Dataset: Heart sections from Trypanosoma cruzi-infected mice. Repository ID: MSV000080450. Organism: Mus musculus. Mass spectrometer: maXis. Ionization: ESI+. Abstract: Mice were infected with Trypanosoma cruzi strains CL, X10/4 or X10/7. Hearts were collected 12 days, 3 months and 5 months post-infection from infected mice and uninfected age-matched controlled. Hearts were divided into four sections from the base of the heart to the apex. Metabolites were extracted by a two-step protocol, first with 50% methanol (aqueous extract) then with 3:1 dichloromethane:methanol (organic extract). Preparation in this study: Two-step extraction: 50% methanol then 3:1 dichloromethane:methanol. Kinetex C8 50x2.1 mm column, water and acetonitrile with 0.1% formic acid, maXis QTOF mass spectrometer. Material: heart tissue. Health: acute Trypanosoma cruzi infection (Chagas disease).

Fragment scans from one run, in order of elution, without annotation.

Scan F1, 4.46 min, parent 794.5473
strong (>30%): 184.077
medium (5-30%): 125.003 86.100 185.080

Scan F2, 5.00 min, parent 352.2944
strong (>30%): 86.100 125.003 184.077 82.068
medium (5-30%): 98.988 264.270 79.058 81.065 96.085 185.079 104.111 87.104 91.059 109.089 143.014 93.071
weak (<5%): 265.281 105.046

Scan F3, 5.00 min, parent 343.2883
strong (>30%): 184.075 86.101 264.272 341.363 125.003 98.988 82.068
medium (5-30%): 88.081 79.056 95.078 87.103 104.112 166.082 265.274 208.267 109.096 135.120 143.022

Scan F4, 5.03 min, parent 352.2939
strong (>30%): 86.099 125.002 184.076
medium (5-30%): 98.987 82.068 264.270 81.063 104.110 143.012 87.101
weak (<5%): 96.081 94.068 83.076 116.997 185.084 105.049

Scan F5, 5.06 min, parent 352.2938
strong (>30%): 125.004 86.100 184.077 82.069 98.987 264.269
medium (5-30%): 105.049 80.053 265.275 81.062 95.075 96.085 79.056
weak (<5%): 104.110 143.012 94.068 185.080

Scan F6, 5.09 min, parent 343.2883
strong (>30%): 125.002 86.101 184.077 264.270 98.986
medium (5-30%): 82.068 341.364 104.111 95.053 105.046 271.300 80.050 81.059 136.063 81.073 166.069 341.249 93.073

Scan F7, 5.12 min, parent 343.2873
strong (>30%): 82.068 86.098 98.987 184.078 125.004 264.272
medium (5-30%): 341.362 94.070 265.272 104.114 93.073 274.218 81.070 256.242 176.121 95.074 87.103 165.132

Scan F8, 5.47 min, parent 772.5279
strong (>30%): 184.076
medium (5-30%): 86.100 125.002 385.273 93.073 95.088 91.059 79.058 81.073 145.104 185.080 386.273 772.529 107.088 770.575 117.073 388.269 133.106

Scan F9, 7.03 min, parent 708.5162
strong (>30%): 495.267 327.082 439.207 383.142 551.333 607.394
medium (5-30%): 184.076 496.275 384.145 440.211 608.398 663.455 251.050 664.466 552.331 328.084 708.514 147.119

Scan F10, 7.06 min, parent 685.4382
strong (>30%): 685.439
medium (5-30%): 327.081 440.210 496.267 384.146 328.084 251.052
weak (<5%): 552.344 497.273 608.398 184.074 553.347 86.101 441.207 385.155 252.056 609.404 147.122

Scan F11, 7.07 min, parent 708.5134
strong (>30%): 495.268 439.205 327.079 551.333 383.144 607.393 663.453
medium (5-30%): 496.274 440.209 251.050 708.514 608.398 184.075 384.146 307.110 552.337 147.118 664.456

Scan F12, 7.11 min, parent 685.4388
strong (>30%): 685.438
weak (<5%): 439.206 384.149 496.275 327.081 383.146 440.208 328.080 333.296 676.026 609.400 669.617 149.135 91.058 251.052 549.007 161.136 264.278

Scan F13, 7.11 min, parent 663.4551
strong (>30%): 495.271 383.142 327.079 439.205 551.335 184.076
medium (5-30%): 440.210 663.458 496.268 607.391 552.330 262.259 147.118 251.049 328.084 384.144 608.393 363.175

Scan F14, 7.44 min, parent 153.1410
strong (>30%): 153.141
medium (5-30%): 132.553 96.081

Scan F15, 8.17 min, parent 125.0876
strong (>30%): 83.064 125.089 84.070 79.041 97.081 84.057
medium (5-30%): 107.065

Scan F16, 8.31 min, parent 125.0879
strong (>30%): 83.065 125.091
medium (5-30%): 107.057 85.032 83.972 109.065

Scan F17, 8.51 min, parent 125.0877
strong (>30%): 83.063 125.090
medium (5-30%): 107.064

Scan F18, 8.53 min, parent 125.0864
strong (>30%): 83.063 125.086
medium (5-30%): 84.050 107.064

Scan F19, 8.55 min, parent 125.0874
strong (>30%): 83.063 84.048 80.054 97.077
medium (5-30%): 107.062

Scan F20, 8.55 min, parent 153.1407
strong (>30%): 153.141
medium (5-30%): 109.078 96.073 125.113 83.065 110.086
weak (<5%): 76.896

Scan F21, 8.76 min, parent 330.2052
strong (>30%): 124.092 165.114 107.064 83.065 148.088
medium (5-30%): 207.124 230.141 310.311 117.068 81.070 330.205 126.060 149.085 161.115 247.247
weak (<5%): 126.027

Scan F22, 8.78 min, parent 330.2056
strong (>30%): 165.116 124.092 148.092 83.064 207.124
medium (5-30%): 230.143 189.117 215.114 316.156 271.170 135.081 171.065 166.119 149.075 145.103 204.175 266.124
weak (<5%): 121.067

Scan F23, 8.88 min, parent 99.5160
strong (>30%): 97.013 88.008
medium (5-30%): 92.948 84.946

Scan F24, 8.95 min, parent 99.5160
strong (>30%): 97.013
medium (5-30%): 88.009 74.941 98.012 83.089 94.946 76.936 96.960 92.952

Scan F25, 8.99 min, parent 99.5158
strong (>30%): 97.013 88.007
medium (5-30%): 98.006 93.962 74.939 92.949 83.026

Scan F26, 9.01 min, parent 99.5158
strong (>30%): 97.013 88.006

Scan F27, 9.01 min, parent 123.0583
strong (>30%): 123.059 80.053
medium (5-30%): 90.002 96.049 79.019 116.978 99.949
weak (<5%): 106.029

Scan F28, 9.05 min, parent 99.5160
strong (>30%): 88.009 97.010 92.953 93.949 89.954

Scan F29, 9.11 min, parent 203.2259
strong (>30%): 84.084 112.116
medium (5-30%): 91.060 157.068 97.994 174.118 85.087 162.994 129.139 174.899 74.935 98.101

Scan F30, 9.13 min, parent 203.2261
strong (>30%): 112.115 84.084
medium (5-30%): 129.147 119.009 116.949 136.930 148.942 119.962 116.990 102.972 201.046 74.931

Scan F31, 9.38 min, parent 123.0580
strong (>30%): 123.058 80.053
medium (5-30%): 96.048 95.044 108.966 81.055 100.942
weak (<5%): 80.943 109.949 107.036

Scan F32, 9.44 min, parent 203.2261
strong (>30%): 112.114
medium (5-30%): 84.084 84.963 120.999 134.968 160.970 163.022 203.222 146.996 95.088 134.075 136.933 96.091 114.980 83.871 90.947 156.951 105.964

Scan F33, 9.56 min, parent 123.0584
strong (>30%): 123.058 80.053
medium (5-30%): 96.050
weak (<5%): 88.024 106.030 80.089 95.064

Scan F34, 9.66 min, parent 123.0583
strong (>30%): 123.059 80.053
medium (5-30%): 96.048 106.033 78.036

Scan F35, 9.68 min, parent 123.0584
strong (>30%): 123.059 80.053
medium (5-30%): 96.050 78.040 105.047
weak (<5%): 81.057 95.063

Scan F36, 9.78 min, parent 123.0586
strong (>30%): 123.059 80.053
medium (5-30%): 96.050
weak (<5%): 106.036 78.037 104.010

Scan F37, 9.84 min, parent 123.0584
strong (>30%): 80.053 123.059
medium (5-30%): 96.047 78.037
weak (<5%): 111.024

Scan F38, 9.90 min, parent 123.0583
strong (>30%): 123.058 80.054
medium (5-30%): 96.048 97.048 78.038
weak (<5%): 106.031

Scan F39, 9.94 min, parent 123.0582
strong (>30%): 123.059 80.054
medium (5-30%): 96.048 95.064 78.034 80.114
weak (<5%): 80.016 97.008

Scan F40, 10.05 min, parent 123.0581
strong (>30%): 123.059
medium (5-30%): 80.054 96.050 106.030
weak (<5%): 105.052 78.038 108.087

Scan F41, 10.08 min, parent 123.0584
strong (>30%): 123.059 80.053
medium (5-30%): 96.049 79.045 105.049

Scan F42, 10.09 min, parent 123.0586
strong (>30%): 123.059 80.052
medium (5-30%): 96.046 78.037
weak (<5%): 106.034

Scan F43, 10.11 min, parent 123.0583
strong (>30%): 80.052 123.058
medium (5-30%): 96.049 78.039 105.045
weak (<5%): 106.035

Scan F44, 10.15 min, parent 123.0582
strong (>30%): 123.059 80.053
medium (5-30%): 96.046
weak (<5%): 106.032

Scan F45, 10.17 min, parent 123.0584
strong (>30%): 123.058 80.054
medium (5-30%): 78.035 96.049 99.007

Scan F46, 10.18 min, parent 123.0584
strong (>30%): 80.053 123.059 78.037
medium (5-30%): 96.049
weak (<5%): 80.996

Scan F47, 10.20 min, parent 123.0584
strong (>30%): 123.058 80.052
medium (5-30%): 96.048 106.032

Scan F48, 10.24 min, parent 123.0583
strong (>30%): 123.059 80.054
medium (5-30%): 96.049 78.036 81.054
weak (<5%): 106.028 83.064 105.050

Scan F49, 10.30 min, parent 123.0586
strong (>30%): 123.059 80.053
medium (5-30%): 106.033 96.049
weak (<5%): 78.043

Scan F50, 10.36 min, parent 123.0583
strong (>30%): 123.059 80.053
medium (5-30%): 96.049 78.036 105.041
weak (<5%): 106.023 97.010

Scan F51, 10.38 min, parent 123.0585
strong (>30%): 123.058 80.053
medium (5-30%): 96.046 80.999 79.041
weak (<5%): 81.058 106.032 78.035 83.063

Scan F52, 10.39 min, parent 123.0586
strong (>30%): 123.058 80.054
medium (5-30%): 96.046 77.045
weak (<5%): 97.017 106.076 105.996

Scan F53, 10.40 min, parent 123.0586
strong (>30%): 123.059 80.053
medium (5-30%): 78.039 81.052 96.049
weak (<5%): 77.993

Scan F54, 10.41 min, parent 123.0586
strong (>30%): 80.053 123.058
medium (5-30%): 96.046 78.036

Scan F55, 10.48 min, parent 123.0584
strong (>30%): 80.053 123.059
medium (5-30%): 78.037 105.048 97.998

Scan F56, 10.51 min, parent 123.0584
strong (>30%): 123.058 80.053
medium (5-30%): 78.034 96.046 79.040
weak (<5%): 108.058

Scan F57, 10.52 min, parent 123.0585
strong (>30%): 123.059 80.054
medium (5-30%): 96.048 81.059 78.035 78.086 95.055
